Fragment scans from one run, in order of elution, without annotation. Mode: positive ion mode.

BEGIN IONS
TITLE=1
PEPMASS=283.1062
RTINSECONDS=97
84.045 15
84.961 21
86.098 19
107.045 16
110.072 22
116.064 12
129.103 15
130.067 15
141.104 17
169.077 14
193.171 12
197.131 51
205.154 12
211.105 19
242.093 17
266.146 12
281.160 22
283.107 100
END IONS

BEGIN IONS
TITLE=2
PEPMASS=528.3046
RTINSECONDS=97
86.096 12
183.150 54
184.153 7
199.110 9
211.144 37
217.119 100
218.120 8
244.169 8
267.132 7
268.167 8
312.192 80
313.195 13
318.167 60
319.169 10
341.219 31
510.292 9
525.340 16
528.306 87
END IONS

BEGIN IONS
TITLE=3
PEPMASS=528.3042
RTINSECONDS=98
86.096 11
147.114 5
171.114 6
183.150 60
199.108 11
211.144 31
217.119 100
218.120 8
244.165 10
312.192 84
313.195 12
318.167 53
319.171 9
341.220 30
342.225 6
510.297 9
525.339 16
528.305 83
END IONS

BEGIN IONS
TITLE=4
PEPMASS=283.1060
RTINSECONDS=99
82.052 18
84.081 14
86.074 22
86.096 44
110.071 26
116.069 43
122.075 21
130.067 37
134.091 14
171.112 25
194.097 16
197.127 47
211.106 14
228.180 16
234.159 16
238.102 24
263.147 20
283.106 100
END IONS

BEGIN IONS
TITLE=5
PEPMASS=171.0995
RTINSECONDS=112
78.998 6
87.103 4
98.097 6
100.077 4
102.943 5
106.063 6
108.987 6
111.079 5
115.047 5
122.015 5
124.078 5
135.087 8
142.069 9
146.942 4
149.109 5
152.108 4
152.987 4
171.100 100
END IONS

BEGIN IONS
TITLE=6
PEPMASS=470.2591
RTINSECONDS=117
82.065 2
110.072 3
130.049 3
139.087 3
147.077 10
153.138 4
163.124 2
181.133 28
182.137 3
199.090 4
209.128 7
227.085 6
229.157 3
244.130 100
245.134 9
452.250 5
END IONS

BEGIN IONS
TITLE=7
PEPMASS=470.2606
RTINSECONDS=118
82.066 2
86.096 3
110.069 3
130.050 4
147.077 12
151.088 3
163.120 3
181.096 4
181.133 32
182.135 6
199.087 3
209.129 12
227.088 5
229.100 5
244.129 100
245.134 9
452.252 5
453.248 3
END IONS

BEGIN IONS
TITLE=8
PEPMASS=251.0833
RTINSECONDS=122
116.026 18
127.090 15
128.091 13
132.105 13
144.073 14
156.076 12
159.065 19
177.060 14
180.058 18
181.098 23
188.005 14
205.080 12
215.115 15
227.108 20
240.127 14
246.195 13
249.142 22
251.084 100
END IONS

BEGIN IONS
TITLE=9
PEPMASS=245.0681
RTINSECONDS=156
98.035 14
103.028 1
120.051 63
121.053 6
125.039 2
126.047 2
131.018 2
137.038 2
148.039 2
153.028 6
154.035 40
155.038 2
172.068 6
217.080 8
245.068 100
END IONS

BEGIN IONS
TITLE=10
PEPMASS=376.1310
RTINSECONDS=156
86.074 12
110.046 3
116.041 5
120.051 55
121.055 5
136.043 6
183.104 5
185.118 7
213.105 4
217.079 20
218.084 3
229.098 100
230.103 9
245.067 15
263.073 5
326.092 3
343.116 5
376.130 38
END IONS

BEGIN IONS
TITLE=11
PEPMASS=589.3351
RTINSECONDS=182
86.096 10
134.025 7
151.050 27
152.034 9
163.050 18
184.075 40
219.114 24
229.155 36
230.158 6
236.139 30
237.124 8
245.115 6
264.135 31
265.141 5
319.145 9
326.209 100
327.213 19
347.142 6
END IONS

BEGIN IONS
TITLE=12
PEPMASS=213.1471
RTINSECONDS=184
84.939 2
100.074 2
110.063 1
113.065 2
115.100 2
121.074 2
121.098 1
129.999 2
131.046 2
144.990 1
160.111 2
165.071 2
166.111 1
185.166 1
186.170 1
198.074 2
213.147 100
END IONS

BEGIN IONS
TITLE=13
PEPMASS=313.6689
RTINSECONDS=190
86.095 11
116.070 60
120.079 14
135.093 7
160.051 17
178.060 61
179.064 13
183.147 9
188.042 11
205.075 6
206.055 46
207.058 11
217.075 7
255.125 7
273.134 100
274.136 19
301.130 57
302.132 9
END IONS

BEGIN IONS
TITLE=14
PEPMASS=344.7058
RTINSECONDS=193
84.043 17
110.070 17
130.047 14
147.077 19
153.103 29
179.118 18
188.144 10
193.162 14
206.104 10
209.150 16
221.166 51
227.102 20
234.149 10
244.132 17
249.161 100
250.161 17
251.141 11
270.104 9
END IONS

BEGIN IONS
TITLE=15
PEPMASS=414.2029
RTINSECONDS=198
86.092 26
110.073 19
144.079 17
146.058 16
156.081 15
168.082 15
169.075 53
172.134 23
182.117 39
183.123 23
188.070 69
303.172 15
314.123 17
340.203 19
368.193 45
386.206 50
387.211 18
414.205 100
END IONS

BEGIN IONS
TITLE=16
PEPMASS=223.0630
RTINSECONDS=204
93.036 20
110.954 39
119.080 27
122.083 52
123.128 32
131.973 29
151.023 30
165.141 33
168.102 24
178.118 36
180.981 58
182.083 41
191.000 36
194.027 26
209.013 100
212.058 45
213.114 21
END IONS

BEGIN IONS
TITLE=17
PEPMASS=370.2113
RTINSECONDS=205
86.096 16
132.056 6
160.047 13
178.017 5
178.061 77
179.068 7
183.148 13
188.047 13
206.055 56
207.060 6
211.146 18
229.155 65
230.157 11
255.123 6
273.135 100
274.137 16
301.129 77
302.131 9
END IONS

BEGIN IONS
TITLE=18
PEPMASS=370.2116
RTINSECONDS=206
84.084 5
86.095 12
178.061 42
183.149 19
188.043 5
205.076 8
206.055 22
207.058 5
211.143 6
229.155 62
230.160 10
241.155 4
259.150 5
273.135 100
274.141 13
301.130 86
302.138 14
303.142 5
END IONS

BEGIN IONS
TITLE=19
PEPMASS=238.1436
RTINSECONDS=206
105.029 6
120.080 6
134.065 7
136.110 27
137.097 7
147.083 12
148.074 20
150.026 11
150.087 8
150.133 7
162.058 7
178.094 6
178.123 100
179.122 17
182.129 7
193.073 8
219.096 6
238.147 90
END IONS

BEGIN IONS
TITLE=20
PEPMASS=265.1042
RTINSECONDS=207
86.030 7
86.097 12
120.082 13
137.076 7
140.077 9
153.099 9
167.057 6
189.069 8
194.010 8
197.139 9
210.121 6
216.091 7
218.136 7
250.115 10
252.146 6
256.028 6
263.168 9
265.104 100
END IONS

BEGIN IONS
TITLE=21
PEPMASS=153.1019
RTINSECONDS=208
98.947 6
116.002 9
116.984 8
118.003 9
123.090 7
125.083 8
131.974 5
133.920 4
139.004 7
140.035 9
153.100 100
END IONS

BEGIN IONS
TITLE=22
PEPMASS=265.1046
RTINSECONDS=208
84.030 5
113.061 5
117.057 6
120.080 5
144.076 10
156.034 7
163.077 5
166.068 6
166.086 8
178.058 6
186.984 8
193.077 6
207.065 6
220.135 5
225.049 6
228.121 6
260.111 7
265.105 100
END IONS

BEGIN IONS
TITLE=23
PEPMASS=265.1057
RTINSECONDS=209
106.066 5
108.079 7
125.053 8
127.000 7
144.078 7
155.076 5
164.020 6
168.120 5
193.074 5
194.083 6
204.008 6
207.123 5
208.093 8
227.117 5
241.121 7
247.140 11
250.085 7
265.104 100
END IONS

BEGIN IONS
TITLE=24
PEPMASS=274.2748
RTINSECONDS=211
88.074 3
103.055 2
104.054 9
106.091 5
120.062 2
127.115 6
128.059 2
131.046 3
133.034 8
150.058 16
200.147 3
216.093 2
228.137 11
246.093 2
256.262 5
261.047 2
262.111 4
274.275 100
END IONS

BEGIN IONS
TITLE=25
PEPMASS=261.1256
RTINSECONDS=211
86.095 11
106.943 13
113.057 10
120.083 30
136.077 100
137.065 11
155.066 15
157.054 16
161.066 10
165.097 12
173.084 11
180.072 14
188.107 12
203.010 13
219.114 11
232.045 11
240.112 20
261.124 33
END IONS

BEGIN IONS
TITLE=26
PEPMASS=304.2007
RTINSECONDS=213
116.063 5
163.129 4
176.080 6
177.087 4
188.073 4
190.089 3
191.084 5
191.113 3
204.080 8
205.087 3
208.143 11
219.104 4
232.101 4
244.105 3
248.140 8
261.144 4
276.197 5
304.203 100
END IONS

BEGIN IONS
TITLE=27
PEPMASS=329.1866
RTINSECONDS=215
94.030 9
144.087 5
147.079 7
148.075 100
149.080 20
176.060 5
191.054 8
198.987 5
207.037 7
208.098 75
209.098 14
216.058 6
229.150 8
238.059 7
241.115 5
244.131 11
262.153 5
329.188 70
END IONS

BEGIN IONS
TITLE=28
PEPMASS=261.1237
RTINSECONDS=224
79.026 12
84.962 14
98.062 13
120.076 11
130.010 15
136.074 19
137.070 12
147.044 17
154.080 29
163.014 13
172.079 12
189.077 13
190.121 12
205.138 11
220.113 19
234.134 18
255.093 12
261.126 100
END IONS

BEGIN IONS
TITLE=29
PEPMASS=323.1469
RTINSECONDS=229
82.026 9
98.984 7
116.080 9
118.065 6
122.102 8
135.091 6
136.075 7
156.044 6
169.127 8
221.075 7
244.130 8
254.120 11
266.113 8
271.952 10
302.133 6
317.109 9
321.246 9
323.148 100
END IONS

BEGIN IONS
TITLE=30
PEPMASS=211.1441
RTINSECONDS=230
86.096 19
98.058 5
114.082 1
137.033 1
138.133 3
154.072 4
155.076 2
156.079 1
168.074 2
176.064 2
183.115 1
183.152 8
184.151 4
187.100 3
188.101 1
194.113 2
208.093 2
211.145 100
END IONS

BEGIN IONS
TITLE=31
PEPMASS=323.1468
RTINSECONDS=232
81.076 8
83.060 11
86.098 8
126.925 5
147.078 7
166.091 8
166.916 6
185.162 7
190.034 6
191.088 6
192.024 6
195.098 6
205.075 7
254.114 8
267.093 6
276.150 8
301.086 5
323.146 100
END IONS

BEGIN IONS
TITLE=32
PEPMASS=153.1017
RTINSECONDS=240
90.935 8
97.986 5
107.054 8
109.017 7
111.053 6
119.085 5
123.089 6
124.057 8
124.093 7
126.931 3
131.962 10
136.093 6
139.017 4
141.081 9
148.028 6
153.103 100
END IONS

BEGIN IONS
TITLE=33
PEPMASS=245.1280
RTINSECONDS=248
86.096 6
101.106 10
117.031 6
120.083 24
125.079 9
128.002 6
154.080 14
158.033 7
167.119 10
185.037 7
189.160 8
191.085 9
203.089 6
204.018 6
211.107 9
217.142 20
221.058 8
245.129 100
END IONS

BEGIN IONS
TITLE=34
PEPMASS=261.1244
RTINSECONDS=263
84.959 18
98.059 21
113.073 7
119.038 12
120.084 9
136.078 27
155.074 8
159.117 8
164.078 8
173.982 6
189.065 7
219.103 7
221.063 6
233.125 13
233.176 5
261.125 100
END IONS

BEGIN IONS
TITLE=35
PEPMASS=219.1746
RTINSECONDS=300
84.959 11
118.066 12
131.975 6
146.103 6
146.953 7
153.937 9
153.972 6
161.133 7
163.117 7
175.122 9
177.106 7
189.090 6
190.016 11
192.973 6
203.145 8
204.126 7
214.901 10
219.172 100
END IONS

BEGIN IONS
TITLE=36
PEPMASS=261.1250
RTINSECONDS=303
84.959 8
98.059 20
108.051 11
119.045 12
121.084 8
130.991 13
137.077 10
154.073 23
178.938 13
183.112 11
189.003 17
189.067 23
190.118 11
203.101 10
205.038 10
213.954 9
244.124 15
261.126 100
END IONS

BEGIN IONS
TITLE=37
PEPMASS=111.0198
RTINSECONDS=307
77.997 6
78.999 6
86.986 6
87.002 11
88.003 48
88.024 10
89.005 5
89.999 5
96.008 12
97.010 100
97.074 4
98.009 11
100.011 4
106.014 24
106.030 7
107.011 9
109.019 7
111.019 11
END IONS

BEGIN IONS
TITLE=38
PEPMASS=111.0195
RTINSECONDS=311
79.999 3
80.996 3
87.004 5
88.005 18
89.001 8
97.009 76
98.007 35
101.916 4
104.046 5
106.014 100
106.060 2
107.011 29
107.086 3
109.011 6
END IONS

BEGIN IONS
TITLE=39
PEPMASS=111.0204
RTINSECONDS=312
88.004 39
88.026 6
89.002 6
90.004 9
92.999 3
96.008 23
97.009 100
97.028 13
98.008 4
100.011 5
106.016 71
106.036 5
107.012 6
109.020 5
111.018 5
END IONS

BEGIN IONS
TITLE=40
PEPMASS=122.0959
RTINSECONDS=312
103.047 3
105.069 100
106.075 5
122.095 16
END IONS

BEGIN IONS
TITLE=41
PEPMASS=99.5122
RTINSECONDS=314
74.937 4
87.004 9
88.004 25
97.010 100
END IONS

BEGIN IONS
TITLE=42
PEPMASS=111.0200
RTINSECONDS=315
79.005 6
87.003 10
88.005 18
89.000 5
89.999 8
96.009 10
97.010 67
98.004 25
99.016 4
100.006 4
101.136 3
106.015 100
107.012 23
109.018 7
111.020 5
END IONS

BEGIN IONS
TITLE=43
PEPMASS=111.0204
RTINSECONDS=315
78.999 13
80.050 8
87.004 6
88.004 71
89.003 7
97.009 100
97.025 14
98.009 19
102.976 9
106.014 69
107.013 15
109.020 6
END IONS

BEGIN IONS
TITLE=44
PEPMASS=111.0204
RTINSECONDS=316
79.000 7
87.003 18
88.006 12
88.027 7
89.004 6
96.011 18
97.008 65
98.007 19
106.014 100
107.012 22
109.018 6
END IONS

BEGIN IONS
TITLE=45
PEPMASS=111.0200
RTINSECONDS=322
79.000 5
87.002 14
88.004 60
89.004 7
90.941 3
93.023 9
97.011 100
98.008 18
100.011 4
101.006 7
106.014 60
107.960 6
108.010 5
109.013 10
111.018 6
END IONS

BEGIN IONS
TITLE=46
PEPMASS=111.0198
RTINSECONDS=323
86.999 5
88.004 52
88.024 8
89.001 9
96.009 5
97.008 100
98.007 11
99.005 5
100.016 5
101.946 5
106.015 93
107.011 19
108.019 6
109.022 6
END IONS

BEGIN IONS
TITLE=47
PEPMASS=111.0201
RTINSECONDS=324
88.003 35
89.002 4
97.009 100
98.006 18
100.010 5
101.932 4
105.011 4
106.014 72
107.012 9
108.012 7
108.028 6
END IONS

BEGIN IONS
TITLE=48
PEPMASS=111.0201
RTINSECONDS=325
78.999 14
87.004 6
88.003 19
88.024 7
89.000 6
89.077 4
93.001 8
96.010 3
96.885 5
97.008 100
97.126 4
97.988 3
98.009 11
100.011 5
105.021 9
106.014 54
107.016 7
111.020 5
END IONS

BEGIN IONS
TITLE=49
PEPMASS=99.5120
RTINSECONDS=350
79.050 7
88.004 7
88.021 18
97.010 100
END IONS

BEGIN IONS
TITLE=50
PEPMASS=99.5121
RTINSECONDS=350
88.006 48
97.009 100
97.029 12
END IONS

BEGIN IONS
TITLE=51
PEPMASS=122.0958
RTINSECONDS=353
79.053 10
80.026 3
82.066 4
103.056 3
105.044 2
105.070 100
106.073 8
107.013 3
122.098 18
END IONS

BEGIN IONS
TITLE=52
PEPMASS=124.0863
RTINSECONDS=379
83.059 2
106.073 1
107.077 1
119.962 1
124.086 100
END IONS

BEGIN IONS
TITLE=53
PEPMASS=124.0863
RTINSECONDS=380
79.056 1
83.061 5
84.961 2
106.073 7
124.086 100
END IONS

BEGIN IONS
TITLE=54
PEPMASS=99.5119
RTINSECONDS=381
78.987 14
79.996 22
88.004 100
93.922 9
97.009 93
98.007 44
END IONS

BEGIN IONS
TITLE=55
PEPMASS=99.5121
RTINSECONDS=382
88.004 66
88.022 10
92.948 7
97.009 100
97.034 12
END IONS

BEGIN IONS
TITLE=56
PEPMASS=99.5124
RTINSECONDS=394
74.935 8
88.002 11
92.948 11
97.009 100
97.032 20
98.007 21
END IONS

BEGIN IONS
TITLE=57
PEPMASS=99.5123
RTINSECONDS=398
78.998 6
88.005 31
89.000 9
97.009 100
END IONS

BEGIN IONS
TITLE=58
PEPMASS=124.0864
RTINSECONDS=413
79.049 1
83.050 1
83.063 3
83.082 1
105.038 1
106.041 1
106.076 1
107.057 1
115.964 1
116.973 1
124.087 100
END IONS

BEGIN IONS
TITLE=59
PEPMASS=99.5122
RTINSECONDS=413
88.005 29
97.009 100
98.007 28
END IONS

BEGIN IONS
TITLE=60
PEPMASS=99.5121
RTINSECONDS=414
78.998 8
87.991 9
88.006 7
97.009 100
98.007 5
END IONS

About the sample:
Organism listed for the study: Escherichia coli
Instrument: maXis 4G
Run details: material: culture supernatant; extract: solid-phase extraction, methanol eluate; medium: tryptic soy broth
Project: AMG Bloom Attack
MassIVE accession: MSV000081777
